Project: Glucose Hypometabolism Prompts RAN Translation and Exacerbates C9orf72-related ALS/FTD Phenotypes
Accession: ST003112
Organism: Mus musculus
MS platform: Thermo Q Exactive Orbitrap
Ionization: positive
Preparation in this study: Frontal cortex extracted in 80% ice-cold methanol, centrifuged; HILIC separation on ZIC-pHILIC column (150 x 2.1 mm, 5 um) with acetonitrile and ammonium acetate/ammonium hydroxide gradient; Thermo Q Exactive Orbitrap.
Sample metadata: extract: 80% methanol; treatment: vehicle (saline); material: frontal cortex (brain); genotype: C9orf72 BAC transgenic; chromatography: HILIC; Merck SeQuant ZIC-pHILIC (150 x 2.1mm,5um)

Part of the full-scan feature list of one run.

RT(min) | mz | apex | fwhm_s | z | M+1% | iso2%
0.51 | 83.063 | 2.2e4 | 18 | - | - | -
0.55 | 163.139 | 3.1e4 | 52 | - | - | -
0.97 | 159.095 | 1.9e4 | 67 | - | - | -
1.19 | 170.128 | 4.6e4 | 36 | - | - | -
1.35 | 163.139 | 2.1e4 | 38 | - | - | -
1.42 | 265.176 | 4.0e4 | 38 | - | - | -
1.58 | 163.139 | 2.2e4 | 12 | - | - | -
1.65 | 100.112 | 2.1e5 | 27 | 1 | 8 | -
1.72 | 206.991 | 1.9e4 | 25 | - | - | -
1.77 | 104.107 | 1.4e5 | 16 | - | - | -
1.79 | 222.054 | 1.2e5 | 59 | 1 | 10 | -
1.79 | 206.077 | 4.5e4 | 48 | - | - | -
1.85 | 399.249 | 9.7e4 | 5 | - | - | -
1.85 | 165.050 | 7.6e4 | 54 | - | - | -
1.88 | 671.089 | 2.8e5 | 15 | - | - | -
1.88 | 518.832 | 2.8e5 | 5 | - | - | -
1.88 | 434.311 | 1.6e5 | 22 | - | - | -
1.88 | 743.463 | 1.4e5 | 20 | - | - | -
1.88 | 524.651 | 1.3e5 | 11 | - | - | -
1.90 | 583.868 | 2.6e5 | 14 | - | - | -
1.90 | 95.946 | 2.3e5 | 10 | - | - | -
1.90 | 533.001 | 2.2e5 | 13 | - | - | -
1.90 | 685.765 | 2.1e5 | 5 | - | - | -
1.90 | 96.002 | 2.0e5 | 13 | - | - | -
1.90 | 554.001 | 1.8e5 | 18 | 3 | 141 | -
1.92 | 71.192 | 4.0e5 | 9 | - | - | -
1.92 | 540.595 | 3.9e5 | 10 | - | - | -
1.92 | 729.122 | 3.8e5 | 6 | - | - | -
1.92 | 81.383 | 2.9e5 | 8 | - | - | -
1.92 | 576.032 | 2.9e5 | 10 | 3 | 79 | -
1.92 | 93.556 | 2.8e5 | 11 | - | - | -
1.92 | 78.936 | 2.7e5 | 11 | - | - | -
1.92 | 591.037 | 2.7e5 | 10 | - | - | -
1.92 | 537.966 | 2.3e5 | 6 | - | - | -
1.92 | 72.822 | 2.2e5 | 10 | - | - | -
1.92 | 72.785 | 2.1e5 | 11 | - | - | -
1.92 | 86.275 | 1.8e5 | 19 | - | - | -
1.92 | 72.784 | 1.0e5 | 11 | - | - | -
1.92 | 86.273 | 1.0e5 | 19 | - | - | -
1.92 | 72.821 | 9.9e4 | 13 | - | - | -
1.92 | 74.453 | 9.1e4 | 15 | - | - | -
1.92 | 100.894 | 7.9e4 | 8 | - | - | -
1.94 | 91.111 | 3.6e5 | 13 | - | - | -
1.94 | 728.453 | 3.2e5 | 16 | 3 | 141 | -
1.94 | 561.354 | 2.6e5 | 9 | - | - | -
1.94 | 583.706 | 2.6e5 | 14 | - | - | -
1.94 | 83.829 | 2.2e5 | 15 | - | - | -
1.94 | 605.376 | 2.2e5 | 13 | - | - | -
1.94 | 93.612 | 9.7e4 | 16 | - | - | -
1.94 | 72.859 | 9.7e4 | 8 | - | - | -
1.94 | 71.228 | 8.3e4 | 10 | - | - | -
1.94 | 74.415 | 8.3e4 | 13 | - | - | -
1.96 | 91.055 | 3.9e5 | 18 | - | - | -
1.96 | 81.270 | 3.9e5 | 18 | - | - | -
1.96 | 601.383 | 3.7e5 | 15 | - | - | -
1.96 | 93.501 | 3.7e5 | 11 | - | - | -
1.96 | 572.861 | 3.5e5 | 11 | 2 | 100 | -
1.96 | 93.557 | 2.9e5 | 6 | - | - | -
1.96 | 86.162 | 2.6e5 | 15 | - | - | -
1.96 | 81.326 | 2.6e5 | 15 | - | - | -
1.96 | 88.608 | 2.5e5 | 16 | - | - | -
1.96 | 83.772 | 2.0e5 | 20 | - | - | -
1.96 | 88.720 | 1.6e5 | 18 | - | - | -
1.96 | 91.109 | 1.6e5 | 8 | - | - | -
1.96 | 452.939 | 1.5e5 | 13 | - | - | -
1.96 | 71.153 | 1.4e5 | 15 | - | - | -
1.96 | 93.499 | 1.4e5 | 18 | - | - | -
1.96 | 98.392 | 1.1e5 | 13 | - | - | -
1.96 | 763.931 | 1.0e5 | 10 | - | - | -
1.96 | 98.448 | 9.6e4 | 15 | - | - | -
1.96 | 96.058 | 9.0e4 | 13 | - | - | -
1.98 | 76.378 | 4.0e5 | 18 | - | - | -
1.98 | 78.824 | 3.9e5 | 21 | - | - | -
1.98 | 73.988 | 3.5e5 | 18 | - | - | -
1.98 | 78.937 | 3.3e5 | 11 | - | - | -
1.98 | 387.191 | 3.3e5 | 11 | - | - | -
1.98 | 71.543 | 3.3e5 | 18 | - | - | -
1.98 | 83.716 | 2.9e5 | 19 | - | - | -
1.98 | 78.880 | 2.7e5 | 18 | - | - | -
1.98 | 76.434 | 2.7e5 | 19 | - | - | -
1.98 | 497.305 | 2.5e5 | 10 | - | - | -
1.98 | 86.218 | 2.5e5 | 14 | - | - | -
1.98 | 71.599 | 2.4e5 | 19 | - | - | -
1.98 | 76.491 | 2.4e5 | 21 | - | - | -
1.98 | 532.668 | 2.4e5 | 17 | - | - | -
1.98 | 88.663 | 1.6e5 | 19 | - | - | -
1.98 | 91.053 | 1.6e5 | 15 | - | - | -
1.98 | 583.351 | 1.5e5 | 19 | - | - | -
1.98 | 482.634 | 1.4e5 | 19 | - | - | -
1.98 | 91.166 | 1.3e5 | 14 | - | - | -
1.98 | 502.817 | 1.3e5 | 8 | - | - | -
1.98 | 800.001 | 1.3e5 | 10 | - | - | -
1.98 | 488.977 | 1.1e5 | 16 | - | - | -
1.98 | 83.828 | 9.8e4 | 16 | - | - | -
1.98 | 88.719 | 9.7e4 | 19 | - | - | -
1.98 | 123.410 | 6.5e4 | 8 | - | - | -
2.00 | 432.236 | 3.8e5 | 18 | - | - | -
2.00 | 529.839 | 3.6e5 | 14 | - | - | -
2.00 | 74.045 | 3.0e5 | 18 | - | - | -
2.00 | 576.027 | 2.7e5 | 11 | - | - | -
2.00 | 404.218 | 1.3e5 | 14 | - | - | -
2.02 | 473.966 | 3.5e5 | 6 | - | - | -
2.02 | 546.672 | 2.9e5 | 15 | - | - | -
2.02 | 539.326 | 1.2e5 | 14 | - | - | -
2.04 | 488.643 | 2.8e5 | 13 | - | - | -
2.04 | 953.090 | 2.7e5 | 15 | - | - | -
2.04 | 384.294 | 2.3e5 | 11 | - | - | -
2.04 | 697.894 | 1.2e5 | 11 | - | - | -
2.07 | 512.830 | 2.8e5 | 15 | - | - | -
2.07 | 490.817 | 1.2e5 | 18 | - | - | -
2.09 | 212.143 | 3.5e5 | 13 | - | - | -
2.09 | 219.173 | 2.9e5 | 15 | - | - | -
2.09 | 236.200 | 2.2e5 | 18 | - | - | -
2.09 | 590.864 | 1.9e5 | 10 | - | - | -
2.09 | 828.512 | 1.8e5 | 16 | - | - | -
2.09 | 777.989 | 1.8e5 | 11 | - | - | -
2.11 | 326.252 | 3.2e5 | 9 | - | - | -
2.11 | 960.590 | 2.9e5 | 8 | 1 | 46 | -
2.11 | 509.976 | 1.8e5 | 8 | - | - | -
2.11 | 266.158 | 9.6e4 | 9 | - | - | -
2.13 | 309.226 | 3.1e5 | 13 | - | - | -
2.13 | 579.370 | 2.3e5 | 10 | - | - | -
2.13 | 568.677 | 2.1e5 | 5 | - | - | -
2.13 | 740.461 | 1.8e5 | 16 | - | - | -
2.13 | 711.949 | 1.7e5 | 5 | - | - | -
2.13 | 733.932 | 1.5e5 | 6 | 2 | 110 | -
2.13 | 465.969 | 1.4e5 | 13 | - | - | -
2.13 | 524.985 | 1.2e5 | 16 | - | - | -
2.13 | 612.872 | 8.3e4 | 10 | - | - | -
2.13 | 459.285 | 8.0e4 | 8 | - | - | -
2.15 | 696.434 | 2.3e5 | 15 | 1 | 45 | -
2.15 | 467.623 | 1.8e5 | 11 | - | - | -
2.15 | 94.052 | 1.7e5 | 191 | - | - | -
2.15 | 81.383 | 1.4e5 | 13 | - | - | -
2.15 | 249.132 | 1.3e5 | 9 | - | - | -
2.17 | 423.775 | 2.1e5 | 16 | - | - | -
2.17 | 273.166 | 2.1e5 | 9 | - | - | -
2.17 | 645.881 | 1.2e5 | 14 | 2 | 83 | -
2.19 | 652.408 | 3.2e5 | 14 | 1 | 32 | -
2.19 | 379.247 | 2.9e5 | 16 | - | - | -
2.19 | 487.972 | 2.7e5 | 8 | - | - | -
2.19 | 667.894 | 1.9e5 | 13 | - | - | -
2.19 | 872.538 | 1.5e5 | 18 | - | - | -
2.19 | 777.957 | 1.0e5 | 7 | - | - | -
2.19 | 495.300 | 1.0e5 | 11 | - | - | -
2.21 | 268.211 | 2.1e5 | 9 | - | - | -
2.21 | 711.920 | 1.3e5 | 15 | - | - | -
2.21 | 755.944 | 1.2e5 | 15 | 2 | 71 | -
2.21 | 86.060 | 1.2e5 | 178 | - | - | -
2.21 | 763.933 | 4.2e4 | 18 | - | - | -
2.23 | 342.247 | 2.2e5 | 9 | - | - | -
2.23 | 304.283 | 1.6e5 | 14 | - | - | -
2.23 | 601.855 | 1.1e5 | 13 | - | - | -
2.23 | 435.950 | 9.5e4 | 9 | - | - | -
2.23 | 347.203 | 8.1e4 | 4 | - | - | -
2.23 | 778.460 | 4.3e4 | 8 | - | - | -
2.25 | 299.160 | 3.1e5 | 11 | - | - | -
2.25 | 325.220 | 2.0e5 | 13 | - | - | -
2.25 | 243.206 | 7.0e4 | 8 | - | - | -
2.28 | 465.950 | 8.2e4 | 8 | - | - | -
2.28 | 712.422 | 7.2e4 | 18 | - | - | -
2.28 | 623.868 | 5.8e4 | 23 | - | - | -
2.28 | 86.275 | 5.8e4 | 6 | - | - | -
2.30 | 146.117 | 1.2e5 | 10 | - | - | -
2.30 | 180.101 | 9.3e4 | 6 | - | - | -
2.30 | 181.169 | 9.1e4 | 9 | - | - | -
2.30 | 209.138 | 8.8e4 | 5 | - | - | -
2.30 | 246.151 | 8.0e4 | 8 | - | - | -
2.30 | 579.841 | 7.3e4 | 19 | - | - | -
2.30 | 240.143 | 5.7e4 | 6 | - | - | -
2.30 | 229.190 | 5.6e4 | 10 | - | - | -
2.30 | 226.164 | 5.6e4 | 6 | - | - | -
2.30 | 689.936 | 4.9e4 | 10 | - | - | -
2.32 | 172.132 | 8.7e4 | 35 | - | - | -
2.32 | 216.195 | 7.4e4 | 13 | - | - | -
2.34 | 210.169 | 2.3e5 | 8 | - | - | -
2.34 | 215.125 | 9.5e4 | 8 | - | - | -
2.34 | 164.073 | 9.2e4 | 6 | - | - | -
2.34 | 371.226 | 7.7e4 | 10 | - | - | -
2.34 | 232.190 | 4.7e4 | 13 | - | - | -
2.34 | 191.142 | 4.5e4 | 13 | - | - | -
2.36 | 182.153 | 1.3e5 | 13 | - | - | -
2.36 | 601.855 | 9.1e4 | 5 | - | - | -
2.36 | 558.346 | 8.0e4 | 15 | - | - | -
2.38 | 82.048 | 1.1e5 | 50 | - | - | -
2.38 | 166.122 | 6.6e4 | 23 | - | - | -
2.38 | 167.154 | 5.7e4 | 9 | - | - | -
2.38 | 212.164 | 5.1e4 | 13 | - | - | -
2.38 | 211.180 | 4.1e4 | 9 | - | - | -
2.40 | 108.068 | 9.7e4 | 190 | - | - | -
2.40 | 349.181 | 7.5e4 | 6 | - | - | -
2.40 | 198.167 | 6.0e4 | 181 | - | - | -
2.40 | 289.161 | 5.4e4 | 6 | - | - | -
2.40 | 81.383 | 4.0e4 | 10 | - | - | -
2.42 | 327.200 | 2.6e5 | 10 | - | - | -
2.42 | 212.019 | 1.2e5 | 9 | - | - | -
2.42 | 158.117 | 8.7e4 | 177 | - | - | -
2.42 | 267.179 | 8.6e4 | 10 | - | - | -
2.42 | 517.657 | 4.7e4 | 5 | - | - | -
2.42 | 777.958 | 4.0e4 | 17 | - | - | -
